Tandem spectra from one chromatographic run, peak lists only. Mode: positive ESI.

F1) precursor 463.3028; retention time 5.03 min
ions = {446.1992: 1000, 445.2028: 723, 431.2642: 509, 405.3837: 460, 387.3110: 276, 369.2209: 229, 401.3637: 197, 389.2717: 153, 433.3197: 140, 171.2082: 124, 255.2624: 119, 428.1993: 117, 427.3274: 106, 403.2979: 105, 327.1677: 93, 256.2351: 85, 359.3759: 72, 400.3200: 72, 432.2694: 65, 292.2377: 65, 329.2438: 64, 454.8795: 64}

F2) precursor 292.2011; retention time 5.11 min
ions = {274.2049: 1000, 221.1720: 672, 209.1019: 665, 275.1432: 523, 222.1719: 215, 115.1034: 170, 218.1658: 158, 273.1651: 134, 234.1660: 124, 260.2075: 119, 113.0036: 115, 236.1753: 115, 192.2331: 114, 256.2269: 113, 130.9890: 112, 264.2497: 95, 246.1861: 92, 232.0682: 92, 149.1121: 75, 233.2240: 70, 250.2285: 65, 259.1563: 59}

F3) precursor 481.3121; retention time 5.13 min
ions = {405.2270: 1000, 423.2565: 667, 463.3022: 135, 215.1118: 118, 387.2046: 96, 157.0353: 94, 421.3112: 72, 449.2687: 72, 371.2919: 61, 123.0354: 52, 369.3799: 48, 273.0183: 44, 181.0430: 42, 462.3451: 36, 197.0771: 31}

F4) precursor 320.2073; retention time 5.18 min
ions = {303.1391: 1000, 285.1402: 332, 302.2990: 202, 245.1968: 144, 227.0849: 86, 185.1212: 81, 127.0604: 76, 97.0376: 71, 123.0675: 68, 113.0475: 62, 195.0888: 60, 249.1892: 43, 99.0651: 41, 284.3367: 38, 167.1403: 37, 125.1135: 33, 157.0887: 31, 235.1162: 31, 139.0680: 30}

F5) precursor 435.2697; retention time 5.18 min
ions = {143.1175: 1000, 221.1504: 555, 233.1502: 522, 293.1824: 393, 98.9840: 246, 281.1829: 158, 155.1174: 120, 151.0724: 104, 265.1766: 102, 183.0987: 89, 139.0722: 80, 195.0984: 68, 210.9495: 67, 209.1503: 63, 276.1549: 60, 102.1274: 36, 212.9452: 34}

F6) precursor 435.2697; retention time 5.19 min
ions = {403.2458: 1000, 417.2850: 781, 265.1853: 732, 281.1514: 667, 253.1481: 470, 293.2012: 424, 371.2494: 285, 365.1593: 280, 377.2661: 260, 143.0680: 222, 322.9991: 181, 221.0961: 174, 418.3269: 171, 375.2813: 150, 363.2993: 131, 233.2214: 119, 400.2074: 119, 405.2725: 106, 378.1933: 100, 399.2809: 95, 320.8579: 91, 325.0625: 73}

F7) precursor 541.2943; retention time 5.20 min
ions = {195.0984: 1000, 239.1246: 680, 163.0723: 651, 271.1507: 149, 207.0984: 137, 151.0724: 116, 165.0880: 97, 209.1141: 60, 283.1505: 59, 177.0880: 54, 241.1402: 49, 541.2940: 44, 315.1765: 40}

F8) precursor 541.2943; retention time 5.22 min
ions = {509.3195: 1000, 315.1470: 215, 239.1270: 145, 271.1011: 129, 477.3439: 63, 195.0935: 54, 283.1189: 37, 163.0353: 36}

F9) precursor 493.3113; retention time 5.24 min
ions = {435.3853: 1000, 475.2944: 990, 461.3517: 479, 266.1932: 421, 433.2311: 294, 419.3922: 268, 250.1681: 257, 399.2981: 220, 417.4118: 197, 365.2664: 193, 476.4046: 176, 457.3477: 159, 310.3472: 147, 380.3615: 124, 458.3144: 123, 227.1966: 121, 285.2129: 119, 434.3097: 109, 343.2805: 107, 405.2285: 105, 448.3530: 104, 460.1714: 103}

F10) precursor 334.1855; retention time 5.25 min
ions = {316.2079: 1000, 317.1682: 997, 171.1160: 334, 101.0525: 331, 299.1979: 288, 113.0564: 277, 97.0506: 270, 169.0811: 234, 167.0444: 206, 115.1529: 204, 251.1379: 192, 149.1056: 141, 155.0872: 138, 123.0324: 134, 111.0478: 126, 109.1203: 117, 99.0333: 116, 187.1150: 114, 141.0714: 107, 271.2030: 98, 241.0709: 94, 289.2117: 86}

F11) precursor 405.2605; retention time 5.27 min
ions = {360.1834: 1000, 387.2378: 894, 388.2983: 468, 359.2044: 390, 347.2770: 318, 345.3085: 257, 373.1623: 250, 292.1533: 248, 342.2340: 169, 370.2225: 155, 331.2241: 133, 371.2572: 104, 293.2309: 93, 361.2812: 91, 255.2712: 89, 369.4142: 89, 215.0974: 87, 253.1797: 86, 261.2385: 85, 301.2342: 81, 303.2164: 76, 123.1145: 72}

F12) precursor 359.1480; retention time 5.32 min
ions = {251.1174: 1000, 267.0960: 487, 341.1944: 394, 249.1003: 348, 91.0492: 243, 127.0548: 243, 145.0338: 159, 97.0445: 109, 231.1035: 92, 219.0983: 82, 105.0251: 55, 109.0097: 41, 201.0542: 38, 342.2931: 32}

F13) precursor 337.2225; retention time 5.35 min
ions = {320.2052: 1000, 292.2302: 474, 319.2022: 361, 305.1769: 186, 277.2661: 73, 301.2320: 64, 265.2274: 58, 279.2249: 56, 261.1871: 36, 293.1493: 33, 193.1006: 31}

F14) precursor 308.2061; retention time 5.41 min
ions = {290.1551: 1000, 291.1754: 221, 250.2229: 164, 248.1447: 69, 266.1482: 67, 276.1949: 62, 262.3257: 57, 220.1890: 50, 252.2046: 47, 272.2419: 41, 280.1825: 40, 249.1895: 39, 265.1877: 34, 180.1742: 33, 263.2119: 32}

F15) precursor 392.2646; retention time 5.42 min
ions = {374.2402: 1000, 375.1295: 709, 357.1385: 519, 329.1977: 415, 112.9963: 252, 290.2245: 250, 97.0368: 201, 149.0629: 193, 373.2614: 185, 341.1914: 171, 111.0714: 166, 360.2136: 166, 280.1940: 153, 334.2074: 153, 115.0134: 149, 99.0292: 149, 156.9421: 146, 123.0414: 144, 101.0719: 140, 292.2419: 118, 257.1721: 113, 125.0210: 113}

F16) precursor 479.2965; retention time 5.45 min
ions = {461.3229: 1000, 447.3354: 853, 421.3386: 671, 432.2985: 584, 403.2870: 558, 385.2232: 462, 258.1628: 312, 415.3608: 302, 375.3532: 298, 462.2694: 290, 419.2389: 272, 265.1683: 260, 460.3828: 247, 253.1360: 238, 444.2353: 211, 449.4481: 208, 443.4093: 187, 420.4383: 164, 233.1575: 162, 337.2167: 159, 293.2836: 156, 325.2266: 137}

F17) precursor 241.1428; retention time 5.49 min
ions = {223.1757: 1000, 205.1735: 141, 209.1354: 137, 195.1484: 127, 140.1721: 96, 111.1450: 88, 183.1083: 79, 155.0815: 64, 213.2103: 63, 199.2201: 62, 169.1957: 60, 99.1389: 55, 224.1500: 51, 153.0773: 39, 181.2339: 39, 167.0940: 31}

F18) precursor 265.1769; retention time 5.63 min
ions = {247.0692: 1000, 233.0930: 383, 149.0242: 359, 195.0381: 137, 219.1393: 121, 223.0968: 84, 229.1544: 77, 207.0717: 77, 205.1282: 71, 137.0817: 67, 237.1154: 64, 119.0107: 50, 123.0419: 50, 128.9890: 49, 181.0422: 40, 234.0303: 39, 201.0965: 37, 163.1369: 33, 248.0315: 32, 189.0881: 31}

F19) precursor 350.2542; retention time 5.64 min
ions = {332.2304: 1000, 292.2164: 807, 333.2271: 384, 318.2237: 192, 287.1953: 137, 315.2532: 133, 266.2068: 127, 250.1569: 114, 290.2096: 107, 322.2138: 91, 314.2840: 82, 291.3636: 68, 276.2619: 67, 305.2190: 63, 220.2188: 56, 184.2210: 51, 234.0873: 49, 304.3195: 46, 187.1651: 45, 293.2838: 42, 113.1259: 36, 192.2269: 33}

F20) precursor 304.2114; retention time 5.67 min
ions = {287.1376: 1000, 286.2388: 805, 211.1770: 385, 269.2246: 269, 169.1626: 153, 251.1935: 153, 272.1373: 140, 276.2256: 137, 228.0771: 127, 113.1357: 119, 185.1617: 101, 97.1180: 96, 123.0910: 81, 99.0316: 80, 244.1887: 76, 268.2525: 74, 127.1083: 71, 141.0814: 67, 245.1407: 66, 248.0744: 64, 287.8985: 64, 115.1084: 58}

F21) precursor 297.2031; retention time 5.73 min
ions = {265.1732: 1000, 279.2033: 783, 196.1085: 467, 237.2042: 242, 253.2424: 109, 251.2098: 75, 227.1419: 72, 239.2083: 69, 169.1353: 52, 102.1161: 46, 219.2411: 44, 233.2394: 41, 209.1207: 39, 223.2297: 39, 195.1394: 38, 280.2019: 38, 181.1492: 32}

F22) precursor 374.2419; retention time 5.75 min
ions = {357.1528: 1000, 356.2459: 630, 291.1339: 582, 339.1797: 231, 311.2094: 126, 342.1959: 116, 300.3155: 101, 355.2601: 101, 169.0604: 97, 314.2530: 87, 297.1354: 86, 123.0586: 77, 227.1327: 69, 255.1367: 66, 318.2762: 65, 332.2585: 64, 329.2078: 64, 109.0699: 61, 292.1054: 60, 207.1258: 59, 290.2095: 56, 313.2398: 54}

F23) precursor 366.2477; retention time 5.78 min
ions = {321.1994: 1000, 320.1966: 132, 296.1901: 107, 295.1877: 75, 348.2192: 64, 348.2480: 58, 236.1024: 46, 164.1067: 45, 330.2050: 41, 233.1502: 41, 151.0727: 41, 123.0802: 34, 282.1442: 33, 138.0907: 33, 234.1537: 30}

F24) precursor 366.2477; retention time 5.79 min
ions = {321.2618: 1000, 348.2726: 301, 320.2321: 158, 349.2538: 139, 334.2265: 70, 295.2927: 46, 306.2400: 44, 124.9662: 40, 292.1450: 35, 99.0540: 33, 141.1622: 32, 123.1064: 31, 331.2455: 30}

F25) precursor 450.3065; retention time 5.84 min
ions = {392.2879: 1000, 391.3437: 346, 432.3038: 266, 433.3281: 162, 441.2233: 126, 441.9113: 85, 418.3253: 81, 415.3291: 80, 387.3399: 49, 390.2164: 43, 374.2384: 40, 431.3346: 40, 292.2569: 39, 123.0036: 35, 393.2429: 31}

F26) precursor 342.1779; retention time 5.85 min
ions = {325.2285: 1000, 324.2882: 654, 307.2281: 368, 310.2249: 215, 297.2095: 153, 91.0092: 146, 258.1363: 140, 265.0575: 126, 286.3037: 121, 306.2421: 102, 282.2581: 102, 236.1443: 91, 296.3133: 91, 279.2328: 88, 220.1762: 76, 225.2253: 74, 92.0939: 72, 228.2145: 71, 257.1683: 71, 284.2787: 67, 247.1553: 65, 272.2285: 62}

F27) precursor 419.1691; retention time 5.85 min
ions = {374.2424: 1000, 317.1964: 105, 100.1121: 92, 401.2791: 88, 99.0440: 37, 140.1439: 35, 97.0648: 33, 342.1799: 30}

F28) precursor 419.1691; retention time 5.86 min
ions = {374.3076: 1000, 401.2702: 619, 402.2293: 234, 317.2062: 230, 384.2259: 120, 359.3496: 108, 387.2975: 101, 361.3197: 91, 400.1915: 65, 275.2343: 63, 391.3779: 60, 383.0980: 59, 345.2523: 58, 360.3606: 43, 373.3316: 41, 331.2876: 41, 375.4062: 40, 293.2359: 38, 355.2430: 37, 389.2659: 36, 320.0872: 36, 335.2773: 35}

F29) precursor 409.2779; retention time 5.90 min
ions = {392.2899: 1000, 292.1929: 537, 293.1922: 385, 391.3110: 138, 332.2489: 134, 333.2588: 106, 361.2475: 80, 360.2509: 61, 349.2450: 44, 390.3011: 34, 377.1953: 31}

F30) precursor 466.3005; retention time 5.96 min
ions = {408.2520: 1000, 448.2525: 978, 449.2039: 742, 419.3921: 680, 392.2681: 357, 393.3550: 295, 410.1470: 289, 409.1264: 255, 434.2513: 195, 447.3464: 175, 407.3591: 165, 406.2609: 151, 403.3146: 135, 431.1772: 130, 378.3107: 127, 292.2787: 117, 420.3859: 116, 293.1498: 106, 430.1219: 103, 365.3114: 91, 379.2227: 85, 123.0541: 75}

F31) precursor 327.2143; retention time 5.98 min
ions = {295.1576: 1000, 309.1597: 530, 250.9910: 167, 267.0792: 137, 291.1577: 80, 253.1938: 77, 239.0818: 76, 310.1609: 62, 123.0475: 60, 281.1452: 59, 169.1215: 50, 197.1090: 49, 227.1833: 47, 269.1193: 42, 137.0245: 39, 181.0547: 38, 211.1527: 37, 235.2102: 37, 221.1651: 33, 225.1035: 33}

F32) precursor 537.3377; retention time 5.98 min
ions = {300.0619: 1000, 299.0612: 921, 149.0447: 711, 416.0367: 669, 282.0513: 541, 281.0508: 509, 345.9763: 248, 344.9757: 202, 167.0551: 201, 415.0358: 200, 150.0434: 180, 360.0283: 175, 223.0634: 115, 342.0172: 115, 359.0279: 111, 221.0841: 111, 222.0841: 77, 224.0641: 68, 239.0943: 67, 130.1590: 63, 341.0166: 62, 151.0726: 62}

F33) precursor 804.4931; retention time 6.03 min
ions = {723.5020: 1000, 705.4703: 170, 199.1214: 120, 635.5332: 86, 547.4381: 65, 617.3821: 64, 331.2019: 49, 459.2898: 48, 503.3432: 42, 529.3618: 31, 591.4963: 31}

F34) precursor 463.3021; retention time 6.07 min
ions = {445.3546: 1000, 369.2621: 915, 405.2682: 672, 446.1871: 625, 387.2923: 541, 157.0041: 298, 431.3728: 230, 444.3975: 199, 403.2463: 198, 353.3341: 165, 122.9942: 165, 386.4363: 121, 376.3804: 114, 305.1324: 110, 372.3153: 103, 99.0113: 99, 428.3418: 96, 389.2689: 93, 427.3843: 87, 418.3251: 85, 371.3273: 85, 181.0698: 83}

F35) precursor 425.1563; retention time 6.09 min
ions = {408.2744: 1000, 407.3542: 104, 390.2852: 63, 408.9608: 41, 365.2427: 38, 379.2838: 37, 367.2495: 31}

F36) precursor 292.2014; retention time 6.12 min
ions = {274.1707: 1000, 209.1042: 335, 275.1801: 277, 260.1564: 199, 273.2256: 170, 234.2078: 117, 256.2636: 111, 232.1786: 93, 250.1920: 73, 246.2006: 66, 170.1264: 66, 236.1894: 60, 221.1408: 57, 163.1705: 54, 257.1939: 53, 264.2838: 49, 233.1605: 47, 178.1841: 46, 218.1189: 45, 164.1522: 45, 123.0232: 44, 208.1280: 43}

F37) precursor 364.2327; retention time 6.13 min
ions = {346.2481: 1000, 140.1430: 301, 292.2011: 117, 280.1646: 39}

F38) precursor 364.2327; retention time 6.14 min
ions = {346.2829: 1000, 292.2567: 158, 347.1798: 106, 280.1718: 42, 332.2475: 38, 306.2275: 37, 224.2640: 31, 345.3271: 31}

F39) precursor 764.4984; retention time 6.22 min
ions = {683.5291: 1000, 199.1022: 267, 331.2430: 119, 665.5054: 114, 682.8094: 86, 595.4211: 82, 577.4221: 59, 375.3535: 51, 684.1326: 43, 243.1667: 39, 507.3613: 39, 225.1579: 35, 489.4793: 31}

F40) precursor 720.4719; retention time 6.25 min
ions = {639.4827: 1000, 199.0846: 279, 331.2196: 121, 621.3741: 97, 375.2929: 73, 551.4161: 62, 638.5581: 55, 533.4833: 42, 463.3549: 39, 702.4880: 36, 243.1781: 32, 225.1985: 31}

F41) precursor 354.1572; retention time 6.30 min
ions = {336.2037: 1000, 354.1528: 350, 337.2552: 231, 296.2310: 161, 322.2760: 133, 222.1147: 128, 335.2576: 120, 280.1032: 118, 318.2831: 104, 271.1230: 83, 295.1398: 71, 256.1215: 68, 294.1981: 67, 319.1970: 62, 164.1208: 55, 293.2790: 55, 270.1656: 47, 278.2225: 47, 308.2523: 46, 317.3326: 44, 123.0599: 43, 279.1753: 39}

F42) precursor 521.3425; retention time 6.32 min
ions = {263.1609: 1000, 151.0724: 643, 130.1588: 258, 233.1503: 197, 195.0984: 187, 163.0723: 171, 339.2132: 158, 123.0802: 139, 376.2590: 95, 181.1222: 95, 295.1868: 86, 227.1245: 82, 265.1762: 79, 309.2024: 69, 197.1143: 63, 99.0438: 59, 292.2012: 54, 97.0647: 53, 165.0878: 47, 239.1240: 46, 140.1428: 43, 377.2624: 35}

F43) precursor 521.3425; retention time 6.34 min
ions = {445.3140: 1000, 215.0354: 755, 463.2896: 726, 489.2810: 675, 339.2300: 479, 503.3784: 466, 181.0779: 291, 461.3072: 226, 427.2644: 205, 491.4424: 201, 123.0636: 196, 295.2521: 196, 409.3583: 180, 504.3531: 166, 457.3214: 148, 444.4919: 129, 157.0571: 114, 392.4072: 89, 376.4058: 82, 411.3903: 76, 263.1537: 74, 423.2176: 67}

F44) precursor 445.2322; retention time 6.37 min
ions = {295.2040: 1000, 429.1456: 428, 296.2369: 237, 427.3170: 224, 329.2357: 136, 413.2642: 127, 386.3438: 107, 376.2310: 101, 387.2978: 97, 195.1339: 94, 255.1200: 75, 377.3766: 68, 385.2484: 64, 426.2865: 53, 340.9743: 49, 239.1335: 44, 313.1743: 43, 409.2755: 40, 197.0623: 36, 139.0834: 36, 371.2518: 36, 181.0813: 36}

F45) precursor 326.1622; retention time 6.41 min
ions = {308.2033: 1000, 309.2087: 664, 243.1120: 622, 326.1650: 355, 281.1642: 241, 294.1526: 169, 252.1400: 138, 298.2987: 122, 268.2274: 119, 284.3018: 108, 280.2593: 98, 291.1150: 90, 290.2138: 87, 266.2270: 83, 224.1439: 73, 311.2090: 73, 242.1438: 71, 221.1811: 53, 207.0172: 53, 270.2931: 52, 253.1730: 49, 267.3019: 46}

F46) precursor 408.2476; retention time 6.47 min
ions = {292.1910: 1000, 332.2810: 264, 360.2707: 138, 308.2037: 105, 292.8427: 71, 390.2663: 68, 361.2520: 61}

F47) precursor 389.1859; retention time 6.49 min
ions = {105.0363: 1000, 106.0718: 725, 333.2577: 554, 371.2964: 339, 283.1634: 284, 282.1786: 273, 127.1083: 202, 265.1429: 184, 271.2090: 145, 107.0529: 118, 216.1670: 113, 370.3485: 105, 128.0535: 96, 266.1598: 86, 264.2639: 84, 281.2555: 80, 357.2498: 79, 119.0465: 76, 267.2432: 73, 128.9656: 64, 263.1035: 61, 288.3485: 58}

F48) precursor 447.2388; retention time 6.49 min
ions = {181.0232: 1000, 289.1037: 946, 400.1934: 690, 402.2380: 416, 447.2356: 325, 216.1231: 161, 105.0698: 146, 387.2318: 105, 217.1267: 100, 399.1898: 80, 233.1214: 72, 196.1415: 65, 297.1976: 64, 232.1174: 57, 387.1674: 56, 417.1930: 55, 241.1396: 52, 360.2286: 51, 123.1163: 49, 255.1189: 47, 197.1131: 43, 205.2486: 42}

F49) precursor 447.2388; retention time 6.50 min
ions = {289.0968: 1000, 388.2166: 957, 387.1676: 712, 429.2719: 616, 402.2662: 532, 400.2588: 449, 399.2577: 448, 431.1686: 433, 389.2375: 297, 415.3672: 214, 428.3095: 207, 376.3298: 198, 171.0834: 195, 297.1739: 185, 216.1024: 181, 181.0817: 156, 430.2781: 144, 311.1553: 136, 255.1361: 120, 411.2166: 116, 401.3425: 114, 360.2859: 106}

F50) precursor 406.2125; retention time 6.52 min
ions = {304.1650: 1000, 322.1754: 604, 206.1171: 417, 378.3328: 218, 209.1168: 114, 123.1165: 93, 221.1167: 84, 220.1074: 83, 360.2268: 65, 388.2220: 49, 149.0595: 48, 361.2310: 36, 233.1170: 31, 306.1812: 30}

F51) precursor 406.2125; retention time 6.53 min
ions = {304.1595: 1000, 389.1926: 306, 388.2564: 184, 378.3775: 160, 360.2333: 82, 206.0486: 70, 361.1970: 52, 322.1905: 44, 387.2853: 41}

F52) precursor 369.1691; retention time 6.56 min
ions = {105.0450: 1000, 249.0932: 189, 351.3128: 183, 309.1945: 147, 233.0863: 98, 337.2051: 78, 263.2054: 68, 311.3349: 57, 295.2653: 49, 119.0298: 47, 197.0196: 47, 293.2602: 43, 237.0900: 40, 185.0715: 36, 333.3050: 32}

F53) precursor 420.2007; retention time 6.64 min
ions = {403.3171: 1000, 404.2676: 490, 375.2802: 225, 220.1136: 222, 376.2767: 172, 385.2983: 168, 363.2349: 166, 389.2546: 157, 362.2628: 152, 361.2156: 148, 412.8332: 138, 386.2195: 127, 154.9783: 125, 292.2487: 122, 123.0173: 88, 221.1582: 83, 291.0757: 80, 333.2428: 77, 402.3105: 69, 345.2936: 69, 293.1762: 65, 320.2476: 62}

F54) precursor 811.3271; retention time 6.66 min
ions = {747.4995: 1000, 409.2733: 807, 779.5745: 736, 585.4650: 632, 626.6639: 563, 793.5941: 473, 425.1367: 397, 553.4225: 395, 751.4558: 339, 794.5239: 330, 207.9905: 184, 509.2957: 171, 715.5955: 165, 784.2163: 146, 545.1512: 140, 441.2905: 138, 724.7147: 127, 479.3362: 112, 529.3853: 112, 521.4656: 106, 768.6169: 104, 609.6000: 91}

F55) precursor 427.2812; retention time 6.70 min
ions = {380.2891: 1000, 258.1192: 403, 410.2522: 140, 409.2709: 128, 140.0678: 122, 367.2421: 100, 269.1512: 97, 295.1552: 89, 395.2072: 54, 353.2202: 50, 123.0521: 49, 255.0708: 41, 369.2342: 39, 315.1694: 36, 102.1133: 36, 279.1530: 35, 382.2755: 32}

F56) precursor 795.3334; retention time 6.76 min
ions = {777.5599: 1000, 409.2119: 940, 778.5358: 841, 759.3113: 441, 697.5488: 386, 763.4658: 324, 760.5032: 316, 545.2885: 282, 675.4144: 259, 702.1824: 257, 713.4310: 244, 393.2548: 241, 639.7599: 233, 676.4216: 231, 581.4910: 225, 338.9882: 216, 735.5729: 208, 577.3836: 195, 327.2135: 193, 539.7416: 182, 638.5228: 175, 728.0896: 162}

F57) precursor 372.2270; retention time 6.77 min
ions = {288.1864: 1000, 355.2127: 614, 354.2587: 391, 327.1818: 274, 289.1578: 121, 337.2594: 66, 340.3001: 63, 312.2449: 53, 326.2856: 52, 309.1822: 51, 270.2469: 48, 356.1409: 46, 298.3286: 36, 316.1984: 35}

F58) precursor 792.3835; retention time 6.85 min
ions = {607.6404: 1000, 775.5450: 238, 606.6751: 173, 774.5634: 169, 760.3586: 164, 711.5287: 144, 757.5864: 117, 732.5240: 105, 605.7397: 94, 742.4795: 85, 752.1772: 73, 656.3528: 73, 702.5076: 68, 610.1389: 53, 756.8328: 51, 715.5732: 47, 536.1377: 47, 729.5229: 46, 215.2585: 46, 405.2383: 46, 423.4143: 44, 370.1685: 43}

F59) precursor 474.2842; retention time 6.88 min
ions = {387.2257: 1000, 457.2766: 230, 413.3364: 191, 456.3766: 185, 362.3210: 163, 341.2546: 136, 414.3691: 127, 439.2761: 109, 399.3589: 87, 342.3495: 65, 369.2342: 64, 455.4021: 63, 281.1926: 51, 416.3849: 50, 400.3020: 48, 442.3181: 44, 267.1539: 44, 355.3438: 38, 411.3481: 37, 255.1355: 35}

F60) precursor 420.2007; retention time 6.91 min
ions = {220.1704: 1000, 403.2607: 737, 292.2468: 350, 402.3589: 349, 374.3351: 182, 302.2156: 124, 401.3978: 102, 163.0919: 97, 388.3114: 78, 123.0739: 75, 375.2687: 67, 318.0780: 66, 336.3190: 60, 320.2943: 54, 360.2856: 53, 362.3738: 50, 385.3530: 48, 284.1609: 47, 389.3368: 43, 246.2135: 40, 157.1208: 37, 301.2062: 33}

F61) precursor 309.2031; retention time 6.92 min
ions = {291.2077: 1000, 277.2012: 796, 273.1942: 147, 251.1510: 135, 239.1190: 109, 263.1826: 104, 249.1615: 82, 267.2329: 81, 209.2545: 66, 233.1189: 62, 253.2341: 59, 181.1149: 59, 207.2104: 57, 235.2207: 55, 245.2675: 54, 292.1006: 53, 109.1346: 51, 123.0508: 46, 195.1633: 44, 237.1160: 37, 183.1520: 36, 255.1930: 35}

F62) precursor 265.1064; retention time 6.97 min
ions = {247.1523: 1000, 129.0369: 265, 219.1375: 201, 119.0090: 178, 233.1053: 143, 137.0402: 129, 205.1356: 125, 229.1683: 120, 149.0142: 109, 246.1845: 97, 236.0978: 96, 191.1065: 90, 207.0940: 84, 150.0057: 76, 223.0894: 71, 237.1246: 65, 151.0381: 63, 123.1261: 63, 190.0934: 62, 189.1324: 60, 209.0661: 56, 111.0469: 55}

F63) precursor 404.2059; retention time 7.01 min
ions = {388.1960: 1000, 360.2032: 630, 387.2906: 247, 347.2153: 62, 373.2379: 59, 233.1813: 48, 369.3080: 41, 345.2587: 40, 386.3410: 40, 389.0566: 38, 370.2602: 36, 359.2541: 31}

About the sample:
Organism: Homo sapiens
MS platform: LTQ Orbitrap Velos
Time: 48 h
Treatment: mock infection (control)
Material: primary lung fibroblasts
Method: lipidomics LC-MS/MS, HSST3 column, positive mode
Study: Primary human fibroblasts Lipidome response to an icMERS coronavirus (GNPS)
